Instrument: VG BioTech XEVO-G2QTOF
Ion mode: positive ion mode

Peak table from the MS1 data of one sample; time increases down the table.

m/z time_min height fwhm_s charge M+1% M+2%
332.079 0.96 4.1e2 1 - - -
139.916 0.96 4.7e2 1 - - -
346.200 0.96 3.4e2 1 - - -
482.034 0.97 6.6e2 1 1 11 -
723.202 0.97 6.3e2 1 - - -
366.114 0.97 3.7e2 1 - - -
504.192 0.97 4.6e2 1 - - -
1142.434 0.97 5.7e2 1 - - -
362.097 0.98 5.8e2 1 - - -
739.149 0.98 3.7e2 1 - - -
244.093 0.98 4.8e2 0 - - -
275.992 0.98 3.7e2 1 - - -
1142.414 0.98 3.9e2 1 1 62 -
255.107 0.98 3.7e2 0 - - -
144.066 0.98 6.1e2 2 - - -
539.104 0.98 4.8e2 1 - - -
259.116 0.98 3.6e2 1 - - -
362.102 0.99 5.9e2 1 - - -
241.071 0.99 4.2e2 1 - - -
712.200 0.99 5.2e2 1 - - -
473.161 0.99 4.7e2 1 - - -
553.119 0.99 7.9e2 2 - - -
354.108 0.99 4.2e2 1 - - -
259.086 0.99 3.8e2 1 - - -
124.040 0.99 6.1e2 2 - - -
361.134 0.99 8.3e2 1 1 21 -
523.189 0.99 6.5e2 2 - - -
253.072 0.99 5.5e2 2 - - -
459.148 0.99 4.8e2 1 - - -
576.098 0.99 4.5e2 2 - - -
204.087 0.99 5.6e2 3 - - -
223.062 0.99 5.4e2 2 - - -
544.141 0.99 5.3e2 1 - - -
704.205 0.99 4.7e2 1 - - -
115.040 1.00 6.7e2 2 - - -
685.244 1.00 5.6e2 2 1 33 -
307.107 1.00 4.1e2 1 - - -
259.080 1.00 4.0e2 1 - - -
361.144 1.00 3.7e2 1 - - -
361.129 1.00 3.5e2 1 - - -
370.087 1.00 3.5e2 1 - - -
146.054 1.00 6.4e2 2 - - -
217.119 1.00 5.9e2 1 - - -
487.171 1.00 4.6e2 1 1 27 -
696.224 1.00 4.5e2 2 2 85 -
86.033 1.00 4.0e2 1 - - -
229.071 1.00 3.7e2 2 - - -
712.702 1.00 3.4e2 2 - - -
118.034 1.00 6.6e2 1 - - -
120.066 1.00 4.3e2 3 - - -
381.028 1.00 3.6e2 1 - - -
459.141 1.00 3.4e2 1 - - -
738.157 1.00 6.8e2 4 1 71 -
245.116 1.00 5.4e2 3 - - -
883.267 1.00 4.1e2 1 - - -
533.655 1.00 3.9e2 3 - - -
238.040 1.00 3.8e2 1 - - -
147.078 1.00 3.4e2 1 - - -
527.163 1.00 3.4e2 2 - - -
541.143 1.00 8.1e2 2 1 43 -
241.073 1.00 4.1e2 1 - - -
490.178 1.00 4.0e2 4 - - -
875.284 1.00 3.5e2 1 - - -
381.041 1.00 3.5e2 1 - - -
704.719 1.00 3.4e2 3 - - -
712.198 1.01 5.1e2 0 - - -
362.599 1.01 4.4e2 2 - - -
576.102 1.01 6.1e2 3 - - -
867.275 1.01 4.8e2 1 - - -
307.102 1.01 4.2e2 1 - - -
72.081 1.01 3.9e2 1 - - -
876.269 1.01 3.9e2 1 - - -
786.181 1.01 3.7e2 1 - - -
525.168 1.01 6.9e2 3 - - -
696.235 1.01 4.6e2 2 - - -
505.186 1.01 4.1e2 1 - - -
344.084 1.01 5.3e2 1 - - -
397.046 1.01 4.1e2 1 - - -
130.051 1.02 7.4e2 2 - - -
622.256 1.02 6.7e2 1 - - -
116.052 1.02 3.8e2 1 - - -
462.185 1.02 4.8e2 1 - - -
354.111 1.02 5.8e2 2 1 33 -
414.048 1.02 4.6e2 5 - - -
455.120 1.02 4.4e2 1 - - -
739.160 1.02 6.5e2 5 - - -
525.664 1.02 4.9e2 1 2 82 -
620.228 1.02 4.2e2 1 - - -
707.198 1.02 3.6e2 1 - - -
723.194 1.03 5.6e2 3 - - -
360.154 1.03 3.6e2 2 - - -
280.142 1.03 5.3e2 1 - - -
525.161 1.03 3.9e2 1 - - -
622.255 1.03 5.5e2 1 - - -
622.262 1.04 6.2e2 1 - - -
281.072 1.04 3.5e2 1 - - -
525.179 1.04 4.2e2 1 - - -
298.152 1.04 3.5e2 2 - - -
525.170 1.04 5.8e2 2 - - -
397.050 1.04 4.2e2 1 - - -
162.075 1.04 6.8e2 2 - - -
531.064 1.08 6.1e2 3 - - -
397.041 1.08 5.6e2 2 - - -
541.145 1.08 5.2e2 3 - - -
525.673 1.08 3.8e2 2 - - -
244.096 1.08 3.5e2 3 - - -
294.004 1.08 3.5e2 2 - - -
531.074 1.08 4.0e2 1 - - -
461.212 1.08 5.0e2 1 - - -
362.597 1.08 4.8e2 2 - - -
576.106 1.08 5.6e2 0 1 33 -
370.084 1.08 4.5e2 3 - - -
157.012 1.08 3.6e2 2 - - -
324.015 1.09 4.8e2 3 - - -
370.090 1.09 3.6e2 0 - - -
558.090 1.09 3.9e2 1 - - -
157.016 1.09 3.4e2 1 - - -
397.043 1.09 4.9e2 2 - - -
543.136 1.09 4.0e2 1 - - -
281.071 1.10 4.7e2 3 - - -
191.037 1.10 3.6e2 1 - - -
287.054 1.10 3.5e2 2 - - -
370.079 1.10 4.9e2 1 - - -
113.964 1.10 4.8e2 1 - - -
354.107 1.10 4.1e2 1 2 65 -
119.087 1.10 3.5e2 0 - - -
325.118 1.10 6.0e2 2 - - -
109.028 1.10 4.0e2 1 - - -
370.082 1.11 4.0e2 2 - - -
275.998 1.11 6.9e2 1 - - -
543.136 1.11 3.4e2 1 - - -
158.962 1.12 4.5e2 1 - - -
157.013 1.12 4.4e2 3 - - -
281.072 1.12 3.4e2 1 - - -
368.006 1.12 5.1e2 5 - - -
461.206 1.12 4.0e2 1 - - -
172.977 1.13 5.8e2 2 - - -
307.007 1.13 3.6e2 1 - - -
397.038 1.13 4.4e2 1 - - -
325.114 1.13 4.1e2 1 - - -
306.005 1.13 3.8e2 1 - - -
543.128 1.13 3.7e2 1 - - -
258.051 1.13 4.0e2 2 - - -
233.947 1.13 3.6e2 1 - - -
362.098 1.13 6.1e2 2 - - -
148.062 1.14 5.6e2 3 - - -
189.957 1.14 3.4e2 2 - - -
158.963 1.14 5.0e2 2 - - -
258.107 1.14 4.7e2 1 - - -
543.142 1.15 4.0e2 1 - - -
321.967 1.15 4.5e2 1 - - -
307.000 1.15 3.9e2 1 - - -
324.012 1.15 3.9e2 3 - - -
397.042 1.15 4.8e2 2 - - -
293.007 1.15 3.4e2 1 - - -
321.961 1.15 4.6e2 2 - - -
543.135 1.15 4.2e2 1 - - -
154.003 1.16 4.8e2 3 - - -
158.960 1.16 3.6e2 2 - - -
231.971 1.16 4.7e2 1 - - -
306.999 1.16 3.6e2 1 - - -
229.976 1.16 7.1e2 6 - - -
157.016 1.16 4.5e2 1 - - -
157.013 1.17 6.9e2 1 - - -
531.063 1.17 5.2e2 2 1 45 -
382.080 1.17 3.8e2 1 - - -
184.980 1.17 3.6e2 1 - - -
382.089 1.17 3.5e2 1 - - -
131.001 1.17 3.9e2 0 - - -
131.035 1.18 6.4e2 5 - - -
231.976 1.18 3.5e2 1 - - -
187.939 1.18 4.7e2 1 - - -
172.978 1.18 4.3e2 1 - - -
248.973 1.18 3.4e2 2 - - -
321.963 1.19 4.0e2 1 - - -
124.041 1.19 3.6e2 0 - - -
171.151 1.19 3.6e2 1 - - -
531.065 1.19 3.3e2 2 - - -
365.104 1.19 5.1e2 1 - - -
175.024 1.20 7.8e2 4 - - -
233.948 1.20 5.3e2 1 - - -
131.035 1.20 5.2e2 3 - - -
396.037 1.20 3.5e2 2 - - -
229.979 1.20 3.8e2 2 - - -
187.942 1.21 4.2e2 1 - - -
189.959 1.21 4.9e2 1 - - -
187.940 1.22 3.7e2 1 - - -
128.953 1.23 3.4e2 2 - - -
277.970 1.24 5.9e2 1 - - -
119.091 1.24 6.4e2 4 - - -
182.031 1.24 5.8e2 3 - - -
344.087 1.24 5.0e2 1 - - -
186.958 1.25 4.0e2 2 - - -
175.027 1.25 3.6e2 1 - - -
117.076 1.26 5.4e2 4 - - -
381.089 1.26 5.3e2 1 - - -
229.979 1.26 3.9e2 1 - - -
157.014 1.27 3.6e2 1 - - -
275.995 1.27 5.3e2 3 - - -
189.957 1.29 4.1e2 2 - - -
279.091 1.29 4.2e2 1 - - -
148.060 1.29 3.4e2 1 - - -
130.087 1.30 3.5e2 3 - - -
70.067 1.30 3.4e2 1 - - -
72.084 1.31 5.3e2 1 - - -
143.959 1.31 4.7e2 1 - - -
171.151 1.31 3.4e2 1 - - -
229.975 1.32 3.6e2 3 - - -
135.946 1.32 4.3e2 2 - - -
182.033 1.32 3.9e2 1 - - -
309.095 1.32 4.3e2 2 - - -
275.993 1.32 3.7e2 2 - - -
117.075 1.33 5.0e2 2 - - -
179.047 1.33 6.2e2 1 - - -
143.962 1.33 3.8e2 1 - - -
381.083 1.33 3.9e2 2 - - -
310.089 1.35 3.6e2 1 - - -
143.959 1.36 7.6e2 1 - - -
186.958 1.36 5.4e2 3 - - -
275.993 1.36 3.8e2 2 - - -
162.026 1.36 3.7e2 1 - - -
128.954 1.37 6.8e2 1 - - -
344.089 1.37 4.5e2 1 - - -
310.092 1.37 4.1e2 1 - - -
97.970 1.37 3.4e2 1 - - -
196.048 1.38 3.6e2 1 - - -
118.033 1.39 5.9e2 4 - - -
143.960 1.40 5.3e2 3 - - -
233.062 1.40 5.1e2 2 - - -
162.023 1.40 5.0e2 3 - - -
186.958 1.42 6.4e2 3 - - -
104.054 1.47 7.2e2 2 - - -
169.037 1.47 4.8e2 2 - - -
233.060 1.48 6.2e2 2 - - -
358.097 1.49 3.4e2 1 - - -
143.960 1.49 5.2e2 3 - - -
163.941 1.49 4.2e2 1 - - -
184.986 1.50 4.7e2 0 - - -
128.952 1.51 6.8e2 4 - - -
96.962 1.51 3.4e2 2 - - -
310.090 1.52 6.7e2 3 - - -
128.954 1.53 4.9e2 1 1 15 -
310.098 1.53 4.8e2 1 - - -
117.936 1.54 4.2e2 1 - - -
358.100 1.55 4.5e2 5 - - -
231.100 1.55 4.1e2 1 - - -
143.962 1.55 5.7e2 1 - - -
182.984 1.56 4.1e2 4 - - -
180.055 1.56 4.6e2 1 - - -
310.087 1.59 4.9e2 2 - - -
171.150 1.60 3.7e2 2 - - -
135.947 1.60 5.4e2 8 - - -
117.936 1.60 4.0e2 1 - - -
139.964 1.60 3.7e2 5 - - -
182.989 1.61 3.4e2 1 - - -
163.941 1.62 4.3e2 5 - - -
411.017 1.63 4.6e2 1 - - -
145.931 1.63 4.2e2 1 - - -
159.966 1.64 3.8e2 1 - - -
142.962 1.66 3.9e2 1 - - -
159.970 1.66 3.4e2 2 - - -
97.969 1.67 3.4e2 1 - - -
145.931 1.67 4.0e2 2 - - -
182.986 1.67 4.2e2 4 - - -
142.962 1.68 3.7e2 1 - - -
96.963 1.68 4.0e2 1 - - -
184.986 1.68 3.4e2 2 - - -
290.134 1.68 5.3e2 2 - - -
411.010 1.69 3.9e2 8 - - -
113.966 1.70 6.9e2 1 - - -
159.966 1.70 3.4e2 1 - - -
290.136 1.70 4.9e2 1 - - -
130.967 1.70 7.3e2 3 - - -
143.960 1.71 4.7e2 7 - - -
143.957 1.73 4.1e2 1 - - -
412.016 1.74 4.8e2 1 - - -
98.058 1.74 3.4e2 1 - - -
227.101 1.74 4.3e2 0 - - -
795.144 1.74 3.6e2 2 - - -
229.157 1.75 5.0e2 2 - - -
98.061 1.75 4.8e2 1 - - -
254.990 1.75 3.6e2 1 - - -
129.062 1.75 5.0e2 2 - - -
227.105 1.75 4.8e2 4 - - -
325.078 1.75 7.7e2 2 - - -
118.070 1.75 6.1e2 2 - - -
87.029 1.75 4.6e2 1 - - -
396.057 1.76 6.7e2 2 - - -
403.158 1.76 6.4e2 1 - - -
87.027 1.76 5.2e2 2 - - -
129.038 1.76 5.8e2 2 - - -
438.058 1.76 4.6e2 2 - - -
298.013 1.76 4.2e2 3 - - -
928.022 1.76 5.4e2 1 - - -
380.082 1.76 6.6e2 2 - - -
396.063 1.76 4.8e2 1 - - -
483.112 1.76 6.1e2 1 - - -
476.003 1.76 3.9e2 2 - - -
327.969 1.77 6.1e2 3 - - -
117.019 1.77 6.0e2 2 - - -
120.063 1.77 3.6e2 1 - - -
303.953 1.77 5.7e2 2 - - -
252.992 1.77 4.7e2 3 - - -
227.101 1.77 5.5e2 1 - - -
213.967 1.78 5.1e2 2 - - -
324.971 1.78 4.8e2 1 - - -
229.975 1.78 4.8e2 3 - - -
145.053 1.78 3.7e2 1 - - -
128.056 1.78 3.5e2 1 - - -
233.114 1.78 3.5e2 2 - - -
303.954 1.78 7.1e2 1 - - -
285.941 1.78 6.5e2 2 - - -
241.152 1.78 6.6e2 2 - - -
411.015 1.79 6.6e2 1 - - -
261.095 1.79 6.3e2 2 - - -
205.952 1.80 3.7e2 5 - - -
186.958 1.80 5.0e2 2 - - -
619.128 1.80 3.4e2 1 - - -
411.009 1.81 3.4e2 1 - - -
229.969 1.81 3.9e2 0 - - -
332.129 1.82 3.9e2 2 - - -
257.001 1.82 3.9e2 1 - - -
290.132 1.82 5.8e2 1 - - -
379.033 1.82 5.7e2 3 - - -
291.107 1.83 7.9e2 2 - - -
97.030 1.83 4.0e2 1 - - -
307.078 1.83 4.9e2 2 - - -
228.076 1.83 6.7e2 1 - - -
309.029 1.83 6.3e2 2 - - -
256.999 1.83 5.9e2 3 - - -
232.090 1.83 3.8e2 1 - - -
85.029 1.84 6.1e2 2 - - -
163.061 1.84 5.2e2 1 - - -
237.062 1.84 3.9e2 1 - - -
182.989 1.84 3.6e2 2 - - -
340.109 1.84 4.3e2 1 - - -
197.959 1.84 3.6e2 1 - - -
378.024 1.84 5.3e2 2 - - -
130.965 1.84 6.6e2 2 - - -
241.157 1.84 6.1e2 6 - - -
186.958 1.84 5.5e2 3 - - -
331.983 1.84 3.4e2 3 - - -
241.154 1.85 6.0e2 2 - - -
233.114 1.85 5.7e2 0 - - -
326.974 1.85 3.4e2 0 - - -
221.096 1.85 3.4e2 1 - - -
182.986 1.86 4.8e2 3 - - -
211.968 1.86 3.9e2 1 - - -
231.083 1.87 5.7e2 1 - - -
134.108 1.88 5.0e2 2 - - -
186.955 1.89 5.7e2 1 - - -
136.074 1.89 4.1e2 1 - - -
165.055 1.90 6.8e2 1 - - -
156.967 1.90 3.6e2 1 - - -
110.021 1.92 5.0e2 1 - - -
160.076 1.93 4.8e2 1 - - -
111.021 1.93 6.1e2 2 - - -
299.116 1.93 5.6e2 2 - - -
147.046 1.94 3.4e2 1 - - -
447.205 1.94 4.2e2 1 - - -
373.120 1.95 3.7e2 2 - - -
583.167 1.95 8.0e2 2 - - -
160.079 1.96 7.6e2 2 - - -
134.108 1.96 3.9e2 2 - - -
89.509 1.98 4.7e2 1 - - -
216.143 1.98 4.5e2 1 - - -
241.156 1.98 3.7e2 1 - - -
128.954 1.99 5.6e2 1 - - -
158.004 1.99 5.4e2 1 - - -
184.987 2.00 3.5e2 1 - - -
110.021 2.01 4.9e2 4 - - -
182.983 2.02 4.9e2 1 - - -
342.143 2.02 4.4e2 2 - - -
128.951 2.03 8.3e2 12 - - -
96.963 2.03 4.0e2 3 - - -
149.065 2.04 4.0e2 1 - - -
169.978 2.04 4.5e2 1 - - -
184.984 2.04 4.4e2 1 - - -
195.069 2.04 7.2e2 2 - - -
149.062 2.05 4.3e2 1 - - -
195.072 2.06 3.9e2 1 - - -
112.018 2.06 3.9e2 2 - - -
221.092 2.06 4.8e2 2 - - -
184.984 2.06 4.3e2 1 - - -
178.050 2.06 3.6e2 2 - - -
203.083 2.07 6.4e2 2 1 16 -
89.508 2.07 5.9e2 2 - - -
175.087 2.07 5.1e2 2 - - -
306.039 2.07 4.0e2 3 - - -
275.110 2.08 7.0e2 2 - - -
291.085 2.08 3.8e2 1 - - -
156.966 2.08 3.4e2 5 - - -
145.051 2.09 5.0e2 3 - - -
184.987 2.09 3.8e2 2 - - -
127.039 2.09 3.5e2 4 - - -
233.981 2.11 6.1e2 3 - - -
287.111 2.11 5.3e2 2 - - -
303.086 2.12 3.7e2 3 - - -
318.040 2.12 3.9e2 3 - - -
319.048 2.12 3.4e2 4 - - -
